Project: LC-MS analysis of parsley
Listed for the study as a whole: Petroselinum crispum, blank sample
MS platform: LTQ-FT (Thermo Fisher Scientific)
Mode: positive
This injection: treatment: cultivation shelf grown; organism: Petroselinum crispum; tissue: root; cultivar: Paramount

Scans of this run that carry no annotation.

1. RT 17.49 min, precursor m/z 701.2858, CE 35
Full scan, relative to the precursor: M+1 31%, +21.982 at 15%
<mass>292.328 327.115 513.574 529.865 536.367 537.444 551.206 573.525 574.340 658.375 668.641 684.720</mass>
<height>20.0 30.3 53.7 26.7 77.8 75.0 50.9 92.1 42.4 40.4 37.2 100.0</height>

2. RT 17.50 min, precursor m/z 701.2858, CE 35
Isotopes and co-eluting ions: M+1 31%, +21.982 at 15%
<mass>457.136 518.911 528.053 530.778 535.279 567.459 595.151 597.541 683.157</mass>
<height>49.1 37.5 79.0 33.3 58.7 46.0 75.1 41.7 100.0</height>

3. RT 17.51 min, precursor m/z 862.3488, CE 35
<mass>675.565 701.293</mass>
<height>29.6 100.0</height>

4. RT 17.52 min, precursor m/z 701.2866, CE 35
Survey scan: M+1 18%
<mass>271.225 395.287 530.340 531.269 535.289 597.406 611.052 657.466 660.190</mass>
<height>29.5 28.7 100.0 37.4 15.9 16.5 6.1 24.7 4.0</height>

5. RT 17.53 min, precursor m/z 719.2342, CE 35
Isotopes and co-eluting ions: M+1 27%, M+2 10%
<mass>360.546</mass>
<height>100.0</height>

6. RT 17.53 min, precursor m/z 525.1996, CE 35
<mass>165.087 166.147 182.061 183.117 184.077 276.196 325.019 344.146 344.919 354.805 365.050 393.046 395.046 396.144</mass>
<height>4.6 7.4 100.0 51.3 2.1 3.2 2.7 3.0 3.9 2.1 1.8 4.0 13.5 65.7</height>

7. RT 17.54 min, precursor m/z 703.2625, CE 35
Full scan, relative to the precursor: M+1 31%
<mass>363.202 412.942 529.343 531.903 533.086 569.132 574.199 613.156</mass>
<height>58.9 72.7 12.7 81.6 100.0 19.8 73.5 62.8</height>

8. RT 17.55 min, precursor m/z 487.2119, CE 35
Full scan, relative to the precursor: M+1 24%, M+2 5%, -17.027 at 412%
<mass>147.993 157.144 230.977 249.004 280.212 298.918 358.910 398.092 400.997 407.031 424.845 427.946 442.239 470.112</mass>
<height>46.1 14.4 14.1 32.3 15.5 16.7 100.0 17.0 10.7 24.4 21.3 37.5 15.1 10.6</height>

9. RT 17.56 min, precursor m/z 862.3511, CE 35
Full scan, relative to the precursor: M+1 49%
<mass>477.418 669.898 730.581 754.899 797.926</mass>
<height>100.0 82.7 67.6 60.5 58.5</height>

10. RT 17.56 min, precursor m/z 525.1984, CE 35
<mass>164.992 166.073 181.989 183.085 274.194 342.127 343.975 344.885 395.118 396.192 452.094 461.315 482.226 507.055</mass>
<height>14.9 8.3 100.0 64.1 2.8 1.6 2.2 3.4 19.3 40.1 3.1 1.6 3.4 3.8</height>

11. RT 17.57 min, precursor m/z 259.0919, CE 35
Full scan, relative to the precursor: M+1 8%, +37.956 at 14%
<mass>84.029 129.982 130.970 171.024 214.016 232.070 241.300 241.998 243.163</mass>
<height>1.9 100.0 82.0 18.3 1.7 1.6 1.8 6.2 1.2</height>

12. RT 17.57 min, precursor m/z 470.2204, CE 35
<mass>243.958 258.957 261.809 295.158 295.962 322.331 337.937 340.391 341.207 366.095 424.096 434.090 451.294 452.185</mass>
<height>7.6 5.7 51.7 29.0 3.6 3.5 100.0 16.3 18.7 4.3 10.4 3.8 7.0 3.5</height>

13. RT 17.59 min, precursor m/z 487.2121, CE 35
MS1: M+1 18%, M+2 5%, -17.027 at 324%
<mass>147.015 147.994 231.079 248.883 279.966 294.799 311.871 315.192 359.053 397.913 424.752 427.967 442.389 478.711</mass>
<height>28.8 100.0 32.3 40.4 15.1 17.1 27.2 16.7 54.1 21.0 83.6 26.5 16.0 34.7</height>

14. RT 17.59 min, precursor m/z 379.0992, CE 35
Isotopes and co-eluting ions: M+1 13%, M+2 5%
<mass>129.148 247.094 248.048 251.164 274.100 289.781 305.270 306.158 317.775 331.894 334.128 336.033 361.398 362.152</mass>
<height>23.1 35.6 12.0 45.5 11.9 6.2 89.2 14.9 8.4 6.7 13.5 100.0 30.5 19.5</height>

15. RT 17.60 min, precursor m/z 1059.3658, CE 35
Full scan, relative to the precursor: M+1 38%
<mass>944.866</mass>
<height>100.0</height>

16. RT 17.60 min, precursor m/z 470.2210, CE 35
<mass>182.067 226.226 258.708 261.812 277.138 292.033 294.891 337.965 340.206 341.036 366.276 379.429 423.932 426.454</mass>
<height>4.9 2.5 17.1 43.2 2.5 8.8 34.8 100.0 5.5 15.7 4.4 4.3 9.1 2.7</height>

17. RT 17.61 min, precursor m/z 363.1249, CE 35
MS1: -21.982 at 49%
<mass>182.029 231.224 234.001 273.088 275.221 280.982 282.077 301.165 315.103 316.148 316.820 327.123 333.247 345.100</mass>
<height>25.7 30.0 9.8 94.7 19.1 33.5 22.5 13.1 38.9 35.6 23.6 16.9 43.3 100.0</height>

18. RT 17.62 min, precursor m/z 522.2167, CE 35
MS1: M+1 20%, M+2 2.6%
<mass>164.992 182.018 314.123</mass>
<height>15.4 100.0 3.9</height>

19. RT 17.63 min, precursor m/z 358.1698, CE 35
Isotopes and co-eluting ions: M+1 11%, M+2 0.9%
<mass>114.924 178.907 208.797 209.842 259.001 259.888 294.310 295.146 296.041 313.099 314.982 339.820 340.683 341.807</mass>
<height>7.5 5.2 12.7 7.4 34.3 31.8 47.8 70.5 100.0 89.4 8.4 13.5 45.9 67.3</height>

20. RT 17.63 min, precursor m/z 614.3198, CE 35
<mass>236.774 377.190 387.240 406.331 420.734 424.263 444.109 483.954 484.955 552.377 567.739 594.060 595.580 596.207</mass>
<height>52.9 19.2 10.1 34.5 28.1 22.4 85.6 26.1 100.0 21.6 70.9 15.0 23.2 8.9</height>

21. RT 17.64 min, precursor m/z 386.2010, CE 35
<mass>136.026 165.026 182.067 241.204 256.240 257.173 259.002 282.096 324.107 324.802 340.066 340.833 342.083 368.023</mass>
<height>15.2 32.2 100.0 18.2 25.5 18.0 28.1 44.8 39.7 23.5 43.5 32.0 87.0 45.3</height>

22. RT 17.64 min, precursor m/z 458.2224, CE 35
<mass>182.059 250.119 257.924 258.973 268.990 294.771 326.177 328.866 338.377 378.027 398.156 412.107 421.940 440.471</mass>
<height>23.1 74.6 9.3 6.8 16.0 9.8 13.0 64.7 12.9 5.9 7.0 100.0 12.0 17.8</height>

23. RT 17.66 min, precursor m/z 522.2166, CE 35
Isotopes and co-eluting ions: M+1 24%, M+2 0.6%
<mass>165.036 182.014 314.129</mass>
<height>14.3 100.0 3.4</height>

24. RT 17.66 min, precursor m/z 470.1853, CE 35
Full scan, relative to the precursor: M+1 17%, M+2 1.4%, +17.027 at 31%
<mass>208.942 258.922 261.897 292.041 295.068 296.236 336.679 337.966 341.209 366.339 380.138 423.965 452.168 453.101</mass>
<height>3.9 14.2 54.6 8.6 26.0 5.2 3.7 100.0 25.8 3.6 4.7 11.4 7.7 5.0</height>

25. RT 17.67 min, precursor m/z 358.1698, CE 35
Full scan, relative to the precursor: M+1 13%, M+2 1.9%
<mass>114.933 115.946 209.925 258.184 258.875 259.810 286.152 294.206 295.012 295.928 313.136 339.813 340.789 341.818</mass>
<height>8.9 6.6 7.6 9.3 26.2 25.9 5.7 28.8 79.6 96.5 100.0 6.7 63.6 57.3</height>

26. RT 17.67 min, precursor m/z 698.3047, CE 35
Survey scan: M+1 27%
<mass>221.119 518.145 567.273 570.292 571.115 652.910 655.435 678.877</mass>
<height>28.7 73.3 11.0 37.7 14.7 22.4 100.0 14.6</height>

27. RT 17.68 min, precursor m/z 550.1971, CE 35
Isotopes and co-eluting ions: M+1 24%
<mass>208.175 214.062 325.200 331.727 377.302 384.756 385.796 399.166 414.968 418.430 420.906 422.960 514.129 531.948</mass>
<height>13.1 11.2 13.3 25.1 41.0 19.5 27.3 11.5 16.3 20.8 100.0 28.3 12.4 53.9</height>

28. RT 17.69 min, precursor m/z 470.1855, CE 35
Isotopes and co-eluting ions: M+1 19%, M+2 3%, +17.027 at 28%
<mass>209.022 243.870 258.900 261.197 262.003 291.280 292.068 294.848 337.897 340.178 341.057 405.201 416.276 424.159</mass>
<height>5.9 10.1 13.2 10.3 55.6 6.8 4.7 28.1 100.0 17.4 13.0 5.1 5.4 10.0</height>

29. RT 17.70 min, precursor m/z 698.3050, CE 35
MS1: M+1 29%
<mass>286.199 357.196 477.096 491.396 537.072 569.671 581.937 600.917 656.153 681.269</mass>
<height>45.3 46.5 20.4 30.2 84.6 73.1 19.0 79.1 26.5 100.0</height>

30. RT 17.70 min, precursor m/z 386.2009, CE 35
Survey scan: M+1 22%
<mass>126.892 181.927 192.203 205.077 257.234 281.310 282.117 294.881 338.111 340.392 342.088 357.722 368.183 369.197</mass>
<height>10.8 100.0 9.0 19.3 29.7 13.4 11.1 51.8 15.9 16.2 17.0 11.9 73.5 26.5</height>

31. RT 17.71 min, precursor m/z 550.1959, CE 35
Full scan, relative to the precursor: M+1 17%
<mass>182.130 289.161 296.771 315.022 341.986 359.806 376.186 401.142 420.924 423.101 446.382 477.572 503.989 506.728</mass>
<height>26.0 34.9 74.9 39.4 60.1 20.0 30.4 26.2 100.0 48.1 28.8 36.6 44.8 87.2</height>

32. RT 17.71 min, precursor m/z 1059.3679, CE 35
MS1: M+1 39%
<mass>867.202 960.669</mass>
<height>68.5 100.0</height>

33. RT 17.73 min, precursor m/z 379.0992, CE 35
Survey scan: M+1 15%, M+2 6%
<mass>180.969 245.192 247.068 250.114 258.319 273.020 305.382 317.262 333.155 342.301 360.115 361.111 369.140 370.791</mass>
<height>12.3 12.3 98.9 8.0 10.1 10.5 71.6 15.5 10.5 9.4 23.7 100.0 8.4 14.3</height>

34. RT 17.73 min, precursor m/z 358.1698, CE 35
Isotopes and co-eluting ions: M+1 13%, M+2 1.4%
<mass>198.036 258.723 271.238 288.933 294.134 295.203 295.961 297.046 306.850 314.143 324.792 341.380 342.256 342.973</mass>
<height>9.8 5.9 8.5 16.5 13.5 10.4 17.5 14.9 8.0 8.2 100.0 19.3 25.3 66.2</height>

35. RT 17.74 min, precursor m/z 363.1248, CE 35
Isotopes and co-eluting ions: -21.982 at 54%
<mass>182.066 231.063 233.997 245.241 273.135 275.299 280.977 303.048 315.137 316.285 317.177 333.206 344.190 345.193</mass>
<height>70.9 56.3 20.6 16.9 68.9 30.4 62.4 17.0 49.6 65.7 65.1 86.4 17.8 100.0</height>

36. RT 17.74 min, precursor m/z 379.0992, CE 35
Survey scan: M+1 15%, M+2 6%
<mass>129.122 247.133 250.123 251.078 296.995 305.285 306.177 318.068 319.379 336.080 345.110 361.114 361.829 362.431</mass>
<height>21.4 66.2 6.7 35.8 9.6 58.7 5.3 5.6 9.8 100.0 6.5 18.4 10.8 16.8</height>

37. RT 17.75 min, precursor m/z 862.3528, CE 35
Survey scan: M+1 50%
<mass>522.656 621.584 663.191 814.025</mass>
<height>30.5 37.4 53.1 100.0</height>

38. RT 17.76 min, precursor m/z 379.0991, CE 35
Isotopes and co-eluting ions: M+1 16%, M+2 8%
<mass>129.010 181.113 202.919 247.081 249.043 273.872 287.968 298.027 305.198 332.105 334.313 335.009 360.003 361.154</mass>
<height>47.0 16.5 11.5 100.0 18.1 12.0 24.4 10.6 52.2 23.2 16.0 16.7 19.9 95.8</height>

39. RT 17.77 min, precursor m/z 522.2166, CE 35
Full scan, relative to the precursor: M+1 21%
<mass>164.989 166.059 182.041 183.092 184.133 344.173 361.892 394.211 395.214</mass>
<height>14.4 3.1 100.0 18.9 3.4 2.2 1.4 1.1 11.9</height>

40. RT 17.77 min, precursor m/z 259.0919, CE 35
<mass>83.999 129.929</mass>
<height>1.4 100.0</height>

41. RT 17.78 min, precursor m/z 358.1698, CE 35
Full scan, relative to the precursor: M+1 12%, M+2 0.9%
<mass>162.961 179.969 259.833 271.271 276.915 288.915 294.297 296.159 297.165 307.136 314.102 324.778 341.824 342.824</mass>
<height>6.3 7.0 9.1 6.0 6.9 17.0 23.3 30.2 9.6 5.4 10.2 100.0 48.7 82.4</height>

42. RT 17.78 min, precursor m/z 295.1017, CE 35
<mass>96.963 114.963 126.918 132.902 145.016 175.141 190.144 205.010 214.154 241.052 249.016 259.048 271.197 277.179</mass>
<height>27.4 52.7 16.1 25.0 47.4 19.8 8.3 10.7 15.9 25.5 33.8 45.2 12.8 100.0</height>

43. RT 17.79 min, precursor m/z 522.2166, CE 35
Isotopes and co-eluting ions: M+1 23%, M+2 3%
<mass>164.994 166.046 182.015 183.006 184.036 353.214 395.124</mass>
<height>13.9 4.4 100.0 21.0 3.4 1.4 16.0</height>

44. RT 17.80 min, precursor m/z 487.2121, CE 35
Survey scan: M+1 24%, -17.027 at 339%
<mass>146.162 146.997 167.155 182.126 260.199 288.076 313.015 337.152 358.072 397.162 400.726 440.978 468.782 469.865</mass>
<height>23.8 13.5 16.7 20.6 16.7 37.5 34.4 13.0 62.4 67.5 78.3 100.0 33.5 20.1</height>

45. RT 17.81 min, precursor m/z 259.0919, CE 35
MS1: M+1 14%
<mass>83.947 129.932</mass>
<height>1.5 100.0</height>

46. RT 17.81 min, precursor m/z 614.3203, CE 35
<mass>333.730 375.014 405.304 421.737 432.983 451.983 485.328 549.872 567.937 568.854 596.883</mass>
<height>25.1 23.4 40.0 72.9 100.0 39.8 84.7 69.2 30.5 58.1 87.1</height>

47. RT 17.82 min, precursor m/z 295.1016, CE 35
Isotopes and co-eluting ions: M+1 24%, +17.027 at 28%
<mass>97.062 114.966 132.900 144.991 205.087 219.158 222.836 228.129 241.087 248.963 259.067 266.987 276.311 277.194</mass>
<height>24.0 60.5 36.5 40.8 18.8 15.5 12.2 32.4 33.6 39.4 85.3 14.1 10.5 100.0</height>

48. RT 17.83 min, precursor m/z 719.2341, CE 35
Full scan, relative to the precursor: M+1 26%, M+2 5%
<mass>365.151 464.888 465.556 587.076 629.325</mass>
<height>100.0 18.7 47.9 65.1 98.6</height>

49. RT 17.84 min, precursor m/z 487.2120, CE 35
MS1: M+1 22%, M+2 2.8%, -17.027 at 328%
<mass>147.051 182.029 259.998 312.318 313.243 358.240 397.297 424.288 425.085 440.867 451.525 456.952 463.525 468.988</mass>
<height>100.0 11.1 31.7 14.6 26.7 29.7 31.3 8.6 16.6 25.5 7.9 14.5 12.0 31.6</height>

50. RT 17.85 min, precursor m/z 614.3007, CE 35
<mass>190.934 319.154 375.910 395.041 402.013 409.045 433.304 483.284 485.130 516.371 523.779 552.637 570.198 596.114</mass>
<height>38.2 38.3 29.8 16.7 13.9 44.8 64.2 25.2 100.0 37.4 13.0 18.6 12.0 38.3</height>

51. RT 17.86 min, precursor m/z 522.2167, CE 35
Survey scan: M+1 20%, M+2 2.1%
<mass>147.120 165.105 165.925 182.052 183.098 314.156 314.781 315.383 345.104 352.770 364.038 385.310 393.300 393.985</mass>
<height>1.7 19.1 6.7 100.0 61.1 2.7 1.2 1.0 2.0 6.1 2.1 1.3 4.3 16.7</height>

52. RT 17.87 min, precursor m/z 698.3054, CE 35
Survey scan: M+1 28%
<mass>308.830 494.029 559.425 566.109 568.957 587.674</mass>
<height>13.7 42.9 53.0 14.8 100.0 29.9</height>

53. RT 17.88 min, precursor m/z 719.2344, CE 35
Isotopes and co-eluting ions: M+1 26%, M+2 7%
<mass>396.323 497.196 501.885 526.977 543.068 673.128 683.091 701.873</mass>
<height>89.3 53.2 65.6 43.2 54.4 100.0 31.2 20.1</height>

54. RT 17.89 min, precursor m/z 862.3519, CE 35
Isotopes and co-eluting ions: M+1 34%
<mass>362.173 467.157 508.951 666.213 671.288</mass>
<height>51.6 74.5 55.1 36.5 100.0</height>

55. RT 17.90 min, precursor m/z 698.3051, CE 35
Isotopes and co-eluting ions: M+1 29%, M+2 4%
<mass>295.078 555.539 569.185</mass>
<height>41.5 55.4 100.0</height>

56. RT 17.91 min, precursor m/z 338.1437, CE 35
<mass>129.937 145.102 162.850 202.024 258.034 273.232 276.223 291.868 293.761 303.367 307.927 314.844 316.267 320.146</mass>
<height>100.0 1.6 7.4 1.7 2.4 1.8 6.6 46.7 3.9 1.5 1.1 1.4 1.1 13.9</height>

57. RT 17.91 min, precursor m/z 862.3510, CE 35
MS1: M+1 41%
<mass>751.349 828.104 836.007</mass>
<height>61.8 52.1 100.0</height>

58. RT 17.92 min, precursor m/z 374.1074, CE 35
<mass>136.038 165.010 165.990 182.130 255.944 262.328 268.024 282.696 302.061 312.239 327.319 337.270 356.074 365.725</mass>
<height>15.5 23.1 6.8 88.8 5.3 12.1 6.3 6.1 12.1 20.6 12.2 7.3 100.0 7.6</height>

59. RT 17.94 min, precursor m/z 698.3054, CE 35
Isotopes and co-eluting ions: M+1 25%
<mass>339.088 396.107 399.209 490.093 530.172 571.327 653.189 653.938 656.332 682.315</mass>
<height>9.8 10.3 18.2 2.9 100.0 17.7 4.8 3.2 6.1 13.3</height>

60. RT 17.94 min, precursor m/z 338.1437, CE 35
<mass>129.959 162.822 193.087 202.036 209.006 227.187 256.251 276.060 291.935 292.880 294.133 297.199 311.380 320.081</mass>
<height>100.0 2.3 1.8 8.0 4.7 1.6 1.8 4.9 71.0 2.6 7.0 1.0 3.3 4.4</height>
